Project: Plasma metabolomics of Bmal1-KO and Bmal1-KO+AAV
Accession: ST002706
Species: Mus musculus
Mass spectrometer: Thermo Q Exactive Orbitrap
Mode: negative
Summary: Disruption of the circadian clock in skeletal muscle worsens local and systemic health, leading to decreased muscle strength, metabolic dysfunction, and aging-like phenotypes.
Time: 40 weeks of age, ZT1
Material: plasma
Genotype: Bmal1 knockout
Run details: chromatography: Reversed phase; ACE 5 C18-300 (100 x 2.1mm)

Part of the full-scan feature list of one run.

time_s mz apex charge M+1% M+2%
377 201.038 1.2e5 - - -
377 276.085 1.7e5 - - -
377 257.077 1.3e5 1 10 -
378 218.012 5.4e5 1 9 5
378 181.036 1.8e5 - - -
378 299.068 2.0e5 - - -
378 130.014 9.3e4 - - -
378 329.087 9.3e4 - - -
378 215.103 2.0e5 - - -
378 162.023 1.5e5 - - -
378 113.024 4.2e5 - - -
378 445.119 3.3e5 1 24 -
378 345.129 1.9e5 1 18 -
379 689.286 3.0e5 - - -
379 344.134 2.9e5 - - -
379 368.033 1.7e5 1 21 -
379 164.291 1.4e5 - - -
379 117.019 4.2e5 1 7 -
379 100.004 2.4e5 - - -
379 84.008 1.9e5 - - -
379 148.048 1.6e5 - - -
379 72.992 1.6e5 - - -
379 163.852 1.6e5 - - -
379 164.287 1.3e5 - - -
379 127.040 1.1e5 - - -
379 180.066 5.6e5 1 9 -
379 712.219 3.6e5 1 43 12
379 214.072 3.1e5 1 11 -
379 196.061 2.5e5 - - -
379 397.125 1.4e5 1 44 -
379 464.203 1.2e5 1 37 -
379 718.238 9.6e4 - - -
379 238.079 7.1e5 - - -
379 294.029 5.1e5 1 16 -
379 247.075 4.2e5 1 10 4
379 262.002 1.9e5 - - -
379 487.107 1.5e5 - - -
379 470.078 1.0e5 1 36 -
379 300.046 8.5e5 1 13 -
379 248.033 2.5e5 1 13 -
379 260.059 1.8e5 1 23 -
379 429.074 1.8e5 - - -
379 210.077 1.6e5 1 9 -
379 72.008 1.3e5 - - -
379 570.212 1.1e5 1 35 -
379 690.289 1.1e5 - - -
379 153.065 9.9e4 - - -
380 564.192 6.1e5 1 39 9
380 419.119 5.2e5 1 22 -
380 206.996 4.7e5 1 6 -
380 222.030 4.3e5 1 10 34
380 169.088 2.9e5 - - -
380 357.152 2.5e5 - - -
380 413.102 2.4e5 1 26 -
380 329.150 2.3e5 1 18 -
380 162.056 1.4e5 - - -
380 236.092 1.0e5 - - -
381 249.049 2.1e5 - - -
381 278.051 1.5e5 1 29 -
381 310.002 1.3e5 - - -
381 220.065 1.1e5 - - -
381 265.119 8.1e5 1 16 1
381 232.118 6.7e5 1 11 -
381 333.106 1.1e5 1 17 -
381 75.008 2.5e5 - - -
382 187.061 1.6e5 1 9 -
382 315.083 8.9e5 1 13 2
382 434.156 6.3e5 1 23 5
382 137.035 4.0e5 1 6 -
382 269.077 3.9e5 1 10 -
382 305.054 2.7e5 - - -
382 90.027 1.8e5 - - -
382 173.045 9.2e4 - - -
382 142.087 2.2e5 1 8 -
382 169.098 2.1e5 - - -
382 383.070 2.0e5 1 15 -
382 159.066 9.2e4 - - -
383 466.171 5.7e5 1 26 5
383 344.040 2.1e5 1 12 -
383 359.109 1.4e5 1 15 -
384 337.069 6.0e5 1 14 28
384 391.124 4.7e5 1 19 5
384 301.092 3.0e5 1 16 -
384 236.056 2.1e5 1 15 -
384 415.085 2.0e5 1 18 3
384 88.004 1.8e5 - - -
384 186.077 2.2e5 1 9 -
384 218.012 1.2e5 - - -
385 141.019 1.8e5 1 5 -
385 179.035 1.6e5 - - -
385 361.064 1.3e5 1 9 9
385 408.091 1.2e5 1 17 -
386 236.092 2.9e5 1 13 -
386 362.085 1.7e5 1 18 -
386 394.111 1.8e5 1 19 6
386 201.038 1.4e5 - - -
386 210.077 2.6e5 1 12 -
387 157.012 5.2e5 1 5 -
388 252.054 1.5e5 1 14 -
388 214.072 1.1e5 1 10 -
388 198.936 1.1e5 - - -
389 220.065 6.2e5 1 9 4
389 257.078 6.6e5 1 10 2
389 353.049 2.7e5 1 14 5
389 303.083 1.8e5 1 11 -
390 307.043 1.3e5 1 12 -
390 293.054 1.1e5 - - -
390 202.018 5.7e5 1 7 4
390 159.066 1.3e5 1 9 -
391 315.072 7.0e5 1 14 3
391 116.071 1.1e5 - - -
391 301.056 1.1e5 1 14 -
392 175.061 1.6e5 1 7 -
392 156.066 1.2e5 1 8 -
392 188.093 1.9e5 1 9 -
392 292.086 1.2e5 - - -
392 267.073 9.6e4 1 12 -
393 224.999 1.2e5 1 7 -
393 174.002 9.4e4 - - -
394 207.077 7.6e5 1 12 -
394 275.065 2.6e5 1 14 -
394 190.051 5.9e5 1 11 -
395 229.119 3.5e5 1 11 -
395 226.069 1.6e5 1 8 -
395 239.078 4.1e5 1 9 -
395 299.077 1.1e5 1 16 -
396 172.040 2.3e5 - - -
396 275.054 1.1e5 1 8 44
396 187.061 1.5e5 1 11 -
397 159.066 1.5e5 1 10 -
397 283.068 6.5e5 1 11 -
397 351.055 1.2e5 1 15 -
398 205.071 1.7e5 1 8 -
399 347.097 1.4e5 1 17 -
399 301.092 1.8e5 1 15 -
399 303.083 6.1e5 1 13 2
399 371.070 1.5e5 1 14 -
399 293.054 1.4e5 1 13 35
400 264.000 1.7e5 1 9 8
400 279.108 9.5e4 1 12 -
400 243.135 8.1e5 1 11 1
400 311.122 1.2e5 - - -
400 168.030 9.7e4 1 11 -
401 301.056 4.2e5 1 15 -
402 336.072 2.9e5 1 16 -
402 331.114 6.0e5 1 15 -
402 355.075 4.8e5 1 14 -
402 161.082 1.4e5 1 11 -
402 131.071 1.1e5 - - -
402 460.194 6.2e5 1 25 4
402 437.213 3.2e5 1 20 5
402 354.078 3.1e5 - - -
402 125.035 1.9e5 1 7 -
402 254.080 1.5e5 1 12 31
402 149.024 5.1e5 1 9 -
402 459.196 2.4e5 - - -
402 276.062 1.8e5 - - -
402 158.082 1.5e5 - - -
402 88.040 1.2e5 - - -
402 146.082 1.0e5 - - -
403 330.117 1.5e5 - - -
403 214.072 9.4e4 - - -
403 178.978 3.5e5 - - -
403 113.989 1.2e5 - - -
403 300.156 9.5e4 1 16 -
404 363.140 2.5e5 1 16 3
404 283.068 1.1e5 1 12 -
404 222.096 1.7e5 1 12 -
404 292.101 9.2e4 1 15 -
404 219.077 1.7e5 1 14 -
405 224.999 9.9e4 - - -
405 201.038 9.7e4 - - -
405 281.089 3.2e5 1 10 -
405 265.083 1.2e5 1 15 -
406 296.100 3.0e5 1 12 -
406 342.083 7.3e5 1 16 3
407 294.084 3.3e5 1 11 -
407 248.079 1.8e5 1 13 -
407 338.088 3.9e5 1 16 -
407 142.087 1.4e5 1 7 -
407 169.098 1.3e5 1 9 -
407 263.023 1.0e5 - - -
407 218.997 9.4e4 1 9 -
408 187.061 1.0e5 1 8 -
408 327.094 2.1e5 1 14 -
408 365.135 1.9e5 1 20 -
408 244.028 5.6e5 1 10 5
409 225.088 5.4e5 1 11 -
409 217.015 1.2e5 1 8 -
409 149.028 7.2e5 1 7 5
410 238.087 1.1e5 1 19 -
410 96.969 1.2e5 - - -
410 158.082 8.6e5 1 8 -
411 329.087 1.1e5 1 16 -
411 263.023 2.5e5 1 10 -
412 207.931 1.3e5 - - -
412 216.087 9.6e4 1 11 -
412 144.066 4.7e5 1 6 -
412 109.029 3.6e5 1 7 -
412 256.973 3.1e5 1 9 -
413 146.938 3.1e5 - - -
413 190.928 3.0e5 1 3 13
413 102.956 2.3e5 - - -
413 278.955 1.6e5 - - -
414 236.078 1.2e5 - - -
414 96.969 1.0e5 - - -
414 284.088 3.6e5 1 13 -
415 88.004 1.6e5 - - -
415 377.108 2.5e5 1 19 4
415 279.108 1.1e5 1 15 -
415 292.086 1.0e5 1 14 -
415 233.012 2.1e5 1 9 6
416 131.071 2.2e5 1 7 -
416 141.030 1.1e5 - - -
416 107.050 2.5e5 1 8 -
417 261.007 1.5e5 1 13 -
418 247.022 2.7e5 - - -
418 216.030 2.7e5 1 12 -
418 346.107 1.7e5 1 14 -
418 281.100 1.3e5 1 14 -
418 295.140 1.6e5 1 12 -
418 222.096 1.6e5 1 12 -
419 265.030 2.0e5 1 9 -
419 187.014 1.6e5 1 9 -
419 219.077 1.4e5 1 13 -
419 241.069 1.3e5 1 9 -
419 167.035 1.9e5 1 6 -
419 149.024 2.5e5 1 9 -
419 193.061 2.5e5 1 10 -
419 249.062 1.3e5 - - -
421 188.093 2.6e5 1 9 -
421 345.082 1.3e5 1 15 -
423 132.868 9.6e4 - - -
423 131.071 2.4e5 1 6 -
423 143.035 1.2e5 1 6 -
423 303.072 2.3e5 1 13 -
425 224.999 1.0e5 - - -
425 189.077 2.5e5 1 8 -
425 176.038 7.3e5 - - -
425 366.079 3.4e5 1 15 8
425 331.091 1.8e5 1 16 -
425 244.026 1.2e5 1 10 -
425 271.093 9.9e4 1 12 -
426 357.178 2.3e5 1 17 -
426 180.973 3.2e5 - - -
426 248.960 2.0e5 - - -
426 303.072 2.8e5 1 14 -
426 365.018 1.1e5 1 15 -
426 150.983 1.1e5 - - -
427 393.036 4.0e5 1 14 12
427 377.156 1.9e5 1 18 6
427 242.943 1.3e5 1 5 -
427 271.130 1.6e5 1 14 -
428 315.072 1.2e5 1 13 -
428 232.976 5.0e5 1 9 5
429 224.054 3.5e5 - - -
429 274.002 1.4e5 1 12 4
429 288.040 1.3e5 1 9 -
429 294.057 3.3e5 1 10 -
429 339.153 2.8e5 1 15 -
429 216.040 2.7e5 1 7 34
429 317.171 1.3e5 1 16 -
429 74.024 1.2e5 - - -
429 243.059 9.9e4 1 6 -
429 88.988 4.8e5 - - -
429 270.096 2.2e5 1 14 -
431 295.129 4.4e5 1 15 2
431 167.032 2.7e5 1 5 -
431 233.103 2.4e5 1 11 -
432 279.995 3.1e5 1 9 8
432 174.023 1.6e5 1 11 5
432 329.087 9.5e4 1 16 -
432 308.081 1.6e5 1 13 5
433 323.134 5.5e5 1 14 3
433 401.108 2.8e5 1 18 4
433 231.087 1.9e5 1 9 -
434 270.059 3.0e5 1 10 -
434 112.040 1.4e5 1 5 -
434 96.969 9.6e4 - - -
435 227.103 9.6e4 1 13 -
435 184.061 1.5e5 1 7 -
435 257.969 9.6e4 - - -
435 354.119 3.1e5 1 21 -
435 274.093 2.9e5 1 12 -
435 285.054 1.5e5 1 14 -
435 282.989 1.2e5 - - -
436 303.072 1.1e5 - - -
436 233.012 3.0e5 1 7 -
437 201.801 3.1e5 - - -
437 232.976 2.9e5 - - -
437 242.974 1.8e5 - - -
437 318.921 1.0e5 - - -
437 255.822 5.5e5 - - -
437 87.008 4.7e5 - - -
437 193.815 1.7e5 - - -
437 172.759 2.0e5 - - -
437 255.873 1.3e5 - - -
437 173.226 5.6e5 - - -
437 436.958 2.2e5 - - -
437 313.092 2.0e5 - - -
437 90.027 1.7e5 - - -
437 588.030 1.3e5 - - -
437 359.098 1.3e5 - - -
437 298.864 1.1e5 - - -
438 172.752 5.0e5 - - -
438 430.943 1.4e5 - - -
438 253.876 1.4e5 - - -
438 364.017 1.3e5 - - -
438 222.991 1.2e5 - - -
438 257.819 5.5e5 - - -
438 259.816 1.7e5 - - -
438 254.944 1.4e5 - - -
438 308.117 1.1e5 - - -
438 286.971 1.7e5 - - -
438 171.983 1.3e5 - - -
438 611.106 1.2e5 - - -
438 564.951 2.2e5 - - -
438 196.011 1.7e5 - - -
438 253.951 1.2e5 - - -
438 259.129 5.5e5 1 7 -
439 302.949 3.9e5 - - -
439 384.946 2.0e5 - - -
439 531.080 2.8e5 - - -
439 379.064 1.3e5 - - -
439 175.097 3.2e5 - - -
439 279.101 1.1e5 - - -
439 335.135 9.9e4 - - -
439 253.119 5.7e5 1 14 -
439 88.988 3.3e5 - - -
439 220.064 1.1e5 - - -
439 252.037 1.7e5 - - -
440 158.846 1.5e5 - - -
440 172.758 9.8e4 - - -
441 194.045 6.4e5 1 10 -
441 329.030 1.9e5 1 8 14
441 308.966 6.2e5 - - -
442 285.005 2.0e5 1 12 -
442 257.969 1.3e5 - - -
442 304.013 1.1e5 1 8 -
442 274.093 9.2e4 - - -
442 189.076 2.4e5 1 10 -
443 219.087 1.8e5 - - -
443 172.868 8.3e5 - - -
443 231.931 6.7e5 1 11 -
443 136.910 5.9e5 - - -
443 92.928 5.6e5 - - -
443 230.949 5.5e5 1 7 39
443 104.954 4.6e5 - - -
443 94.925 3.6e5 - - -
443 180.973 3.6e5 - - -
443 187.941 3.2e5 - - -
443 164.927 2.4e5 - - -
443 146.923 2.3e5 - - -
443 248.960 2.3e5 - - -
443 192.928 2.0e5 - - -
443 132.868 2.0e5 - - -
443 258.915 1.9e5 - - -
443 134.865 1.7e5 - - -
443 238.931 1.6e5 - - -
443 96.960 1.5e5 - - -
443 170.944 1.3e5 - - -
443 188.933 1.2e5 - - -
443 215.033 1.1e5 - - -
443 326.903 1.1e5 - - -
443 148.919 9.7e4 - - -
443 144.943 9.3e4 - - -
443 128.960 1.0e5 - - -
444 216.981 5.0e5 1 8 -
444 277.119 5.3e5 1 15 -
444 313.056 5.0e5 1 14 3
444 96.969 9.7e4 - - -
445 150.983 1.0e5 - - -
446 187.061 1.3e5 1 8 -
446 227.997 5.1e5 1 9 5
446 258.041 4.4e5 1 10 3
446 142.051 1.3e5 1 7 -
446 324.072 6.7e5 1 16 3
447 242.013 3.1e5 1 12 4
447 153.019 3.8e5 1 8 -
447 234.080 1.2e5 1 14 -
447 180.899 1.1e5 - - -
447 96.969 9.2e4 - - -
447 207.931 9.2e4 - - -
448 239.997 3.4e5 1 9 -
448 216.040 1.6e5 1 6 29
448 294.057 1.5e5 1 10 -
449 179.035 9.2e4 - - -
449 99.045 3.8e5 1 6 -
449 267.051 2.3e5 1 13 -
449 143.035 1.6e5 1 7 -
450 331.060 2.3e5 1 16 7
450 249.007 1.7e5 1 10 -
450 128.035 2.3e5 - - -
450 90.027 1.3e5 - - -
450 268.973 9.4e4 1 11 -
450 281.111 8.3e5 1 12 1
450 349.099 1.3e5 1 17 -
450 176.002 1.7e5 1 7 -
450 248.056 1.1e5 1 16 -
451 228.087 2.8e5 1 9 -
